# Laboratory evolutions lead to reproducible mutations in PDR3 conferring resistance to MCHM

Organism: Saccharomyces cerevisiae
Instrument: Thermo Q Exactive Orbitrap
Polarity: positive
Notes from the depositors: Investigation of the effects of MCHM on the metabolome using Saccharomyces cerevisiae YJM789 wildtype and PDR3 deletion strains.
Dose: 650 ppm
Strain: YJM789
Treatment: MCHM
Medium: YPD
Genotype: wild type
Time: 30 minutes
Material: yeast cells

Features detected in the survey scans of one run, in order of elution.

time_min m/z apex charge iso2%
2.42 259.140 9.2e5 - -
2.42 83.059 8.4e5 - -
2.42 203.140 8.2e5 - -
2.42 124.074 7.9e5 - -
2.42 271.177 6.4e5 - -
2.42 287.172 3.8e5 - -
2.42 331.190 2.4e5 - -
2.43 194.140 3.0e6 - -
2.43 145.170 2.7e6 - -
2.43 86.097 2.3e6 - -
2.43 153.573 2.1e6 - -
2.43 193.132 2.1e6 - -
2.43 134.058 2.0e6 - -
2.43 359.265 1.9e6 - -
2.43 257.173 1.9e6 - -
2.43 184.619 1.7e6 - -
2.43 189.135 1.7e6 - -
2.43 241.658 1.7e6 - -
2.43 251.666 1.7e6 - -
2.43 72.081 1.6e6 - -
2.43 251.653 1.6e6 - -
2.43 294.181 1.6e6 - -
2.43 222.650 1.2e6 - -
2.43 273.168 1.2e6 - -
2.43 261.650 1.1e6 - -
2.43 258.661 1.0e6 - -
2.43 279.187 9.3e5 - -
2.43 249.140 8.7e5 - -
2.43 242.132 8.3e5 - -
2.43 100.113 7.4e5 - -
2.43 341.218 7.1e5 - -
2.43 197.129 6.9e5 - -
2.43 58.066 6.2e5 - -
2.43 695.379 6.1e5 2 -
2.43 290.160 6.1e5 - -
2.43 258.169 5.5e5 - -
2.43 224.624 5.2e5 - -
2.43 123.080 4.8e5 - -
2.43 127.123 3.3e5 - -
2.44 301.669 3.1e6 2 -
2.44 157.074 3.0e6 - -
2.44 253.130 2.7e6 - -
2.44 147.594 2.6e6 - -
2.44 221.643 2.4e6 - -
2.44 237.650 2.4e6 - -
2.44 263.635 2.2e6 - -
2.44 436.691 2.0e6 2 -
2.44 172.121 1.9e6 - -
2.44 201.639 1.7e6 - -
2.44 192.106 1.6e6 - -
2.44 229.653 1.5e6 - -
2.44 347.168 1.4e6 - -
2.44 120.081 1.4e6 - -
2.44 237.158 1.2e6 - -
2.44 131.574 1.2e6 - -
2.44 185.608 1.1e6 - -
2.44 181.108 1.1e6 - -
2.44 143.118 1.0e6 - -
2.44 243.650 1.0e6 - -
2.44 250.645 1.0e6 - -
2.44 145.577 9.9e5 - -
2.44 357.250 9.8e5 - -
2.44 236.642 9.7e5 2 -
2.44 82.053 9.5e5 - -
2.44 232.141 8.9e5 - -
2.44 285.684 8.9e5 - -
2.44 132.555 7.6e5 - -
2.44 326.182 7.2e5 - -
2.44 199.606 6.1e5 - -
2.44 290.146 6.1e5 - -
2.44 276.655 6.0e5 - -
2.44 95.061 5.6e5 - -
2.44 90.526 5.5e5 - -
2.44 237.637 5.4e5 - -
2.44 112.041 5.4e5 - -
2.44 205.108 4.8e5 - -
2.44 242.187 4.1e5 - -
2.46 209.127 2.1e6 - -
2.46 59.049 1.8e6 - -
2.46 88.562 1.7e6 - -
2.46 461.717 1.5e6 - -
2.46 109.076 1.5e6 - -
2.46 447.198 1.0e6 - -
2.46 73.064 9.8e5 - -
2.46 157.108 9.1e5 - -
2.46 78.579 6.0e5 - -
2.46 618.780 5.6e5 - -
2.46 631.329 4.6e5 - -
2.46 85.077 3.6e5 - -
2.47 86.076 2.6e6 - -
2.47 523.343 2.3e6 - -
2.47 128.077 2.2e6 - -
2.47 197.101 1.8e6 - -
2.47 106.087 1.6e6 - -
2.47 65.560 1.6e6 - -
2.47 317.219 1.5e6 - -
2.47 156.072 1.4e6 - -
2.47 97.069 1.0e6 - -
2.47 86.073 6.5e5 - -
2.47 178.059 5.4e5 - -
2.47 138.582 4.4e5 - -
2.48 168.077 2.3e6 - -
2.48 114.595 1.0e6 - -
2.48 146.081 9.5e5 - -
2.48 127.069 8.9e5 - -
2.48 195.129 7.8e5 - -
2.48 71.069 6.1e5 - -
2.48 243.145 5.4e5 - -
2.48 292.198 3.9e5 - -
2.48 114.103 3.8e5 - -
2.50 314.675 2.1e6 2 -
2.50 223.626 2.1e6 2 -
2.50 74.024 1.1e6 - -
2.50 447.227 9.8e5 2 -
2.50 444.220 8.0e5 - -
2.50 366.182 7.0e5 - -
2.50 480.699 6.7e5 - -
2.50 176.563 6.6e5 - -
2.50 419.191 4.4e5 - -
2.50 244.129 4.1e5 - -
2.50 235.170 3.6e5 - -
2.51 274.187 2.7e6 - -
2.51 181.126 2.6e6 2 -
2.51 156.587 1.3e6 - -
2.51 137.091 1.3e6 - -
2.51 222.645 1.2e6 2 -
2.51 214.051 1.1e6 - -
2.51 100.592 1.0e6 - -
2.51 175.154 9.0e5 - -
2.51 230.642 8.5e5 - -
2.51 389.239 8.3e5 - -
2.51 121.105 5.5e5 - -
2.51 618.286 5.0e5 - -
2.51 74.059 4.9e5 - -
2.51 214.119 4.6e5 - -
2.51 258.163 4.3e5 - -
2.51 265.171 4.2e5 - -
2.51 111.056 3.9e5 - -
2.51 152.585 3.8e5 - -
2.51 223.640 2.9e5 - -
2.52 250.153 3.1e6 2 -
2.52 132.102 2.5e6 - -
2.52 72.073 2.2e6 - -
2.52 307.084 1.6e6 2 -
2.52 101.108 1.6e6 - -
2.52 201.627 1.1e6 - -
2.52 611.301 1.1e6 3 -
2.52 51.560 1.0e6 - -
2.52 200.632 9.8e5 - -
2.52 391.186 8.8e5 - -
2.52 499.299 8.8e5 - -
2.52 92.586 8.2e5 - -
2.52 171.113 7.3e5 - -
2.52 115.586 6.3e5 - -
2.52 74.560 6.2e5 - -
2.52 361.245 5.8e5 - -
2.52 82.066 4.9e5 - -
2.52 400.717 3.5e5 - -
2.52 95.576 3.1e5 - -
2.52 391.284 2.8e5 - -
2.52 198.066 2.4e5 - -
2.52 151.035 2.1e5 - -
2.52 352.117 2.0e5 - -
2.52 57.046 1.8e5 - -
2.54 67.055 3.0e6 - -
2.54 331.209 2.3e6 - -
2.54 85.085 1.5e6 - -
2.54 169.595 9.2e5 - -
2.54 338.182 8.8e5 - -
2.54 205.073 8.0e5 - -
2.54 72.070 4.9e5 - -
2.54 459.743 4.6e5 - -
2.54 241.130 4.1e5 - -
2.54 400.255 4.1e5 - -
2.54 547.400 3.8e5 - -
2.54 103.579 3.8e5 - -
2.54 444.281 3.8e5 - -
2.54 182.082 3.7e5 - -
2.54 135.600 2.7e5 - -
2.54 55.055 2.2e5 - -
2.55 556.321 2.5e6 1 -
2.55 124.096 1.6e6 - -
2.55 408.199 1.5e6 2 -
2.55 147.104 1.2e6 - -
2.55 209.637 1.0e6 - -
2.55 178.600 9.7e5 - -
2.55 202.119 8.5e5 - -
2.55 121.069 6.8e5 - -
2.55 568.838 6.7e5 - -
2.55 117.139 4.1e5 - -
2.55 247.038 3.3e5 - -
2.55 112.076 3.1e5 - -
2.55 80.050 2.5e5 - -
2.56 128.071 2.7e6 - -
2.56 144.108 2.7e6 - -
2.56 528.315 2.1e6 1 -
2.56 310.176 1.5e6 - -
2.56 143.100 1.4e6 - -
2.56 188.176 1.3e6 - -
2.56 134.094 1.1e6 - -
